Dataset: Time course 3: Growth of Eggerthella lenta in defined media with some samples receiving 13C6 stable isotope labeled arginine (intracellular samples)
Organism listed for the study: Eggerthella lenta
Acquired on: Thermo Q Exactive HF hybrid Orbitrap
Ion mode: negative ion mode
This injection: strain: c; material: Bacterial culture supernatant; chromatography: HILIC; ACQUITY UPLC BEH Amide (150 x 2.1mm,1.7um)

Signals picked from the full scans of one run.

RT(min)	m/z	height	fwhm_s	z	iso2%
7.75	598.8545	1.3e4	9	-	-
7.76	394.8911	1.5e5	8	1	16
7.76	462.8788	4.1e4	7	-	-
7.76	175.9303	1.9e4	9	-	-
7.76	128.0623	1.8e4	18	-	-
7.76	174.9297	1.7e4	39	-	-
7.76	173.9685	1.7e4	13	-	-
7.76	147.9470	1.7e4	30	-	-
7.76	274.8854	1.3e4	10	-	-
7.78	175.9247	3.8e4	30	-	-
7.78	114.0561	2.2e4	53	-	-
7.78	61.9972	1.6e4	4	-	-
7.78	128.0717	1.2e4	20	-	-
7.79	258.9160	9.9e4	27	-	-
7.79	91.0197	5.3e4	11	-	-
7.79	188.9333	3.3e4	27	-	-
7.79	98.9069	2.1e4	10	-	-
7.79	316.8748	1.3e4	24	-	-
7.79	411.8814	1.3e4	19	-	-
7.80	134.8947	1.6e5	4	-	-
7.80	326.9036	1.2e5	21	1	-
7.80	184.9160	7.0e4	28	-	-
7.80	136.8631	2.9e4	26	-	-
7.80	236.9531	1.5e4	23	-	-
7.80	303.9138	1.3e4	47	-	-
7.81	102.9568	5.4e4	5	-	-
7.81	343.8939	1.3e4	24	-	-
7.83	132.8679	8.6e4	26	-	-
7.83	134.8652	5.2e4	26	-	-
7.83	472.8344	2.1e4	18	-	-
7.83	178.9033	1.9e4	28	-	-
7.83	464.8793	1.1e4	15	-	-
7.84	102.9488	4.6e4	27	-	-
7.84	192.9114	2.1e4	41	-	-
7.84	375.8785	1.4e4	19	-	-
7.85	225.8975	1.6e4	25	-	-
7.85	146.9690	1.6e4	6	-	-
7.86	109.0295	1.8e4	13	-	-
7.86	104.9539	1.7e4	19	-	-
7.86	443.8658	1.2e4	16	-	-
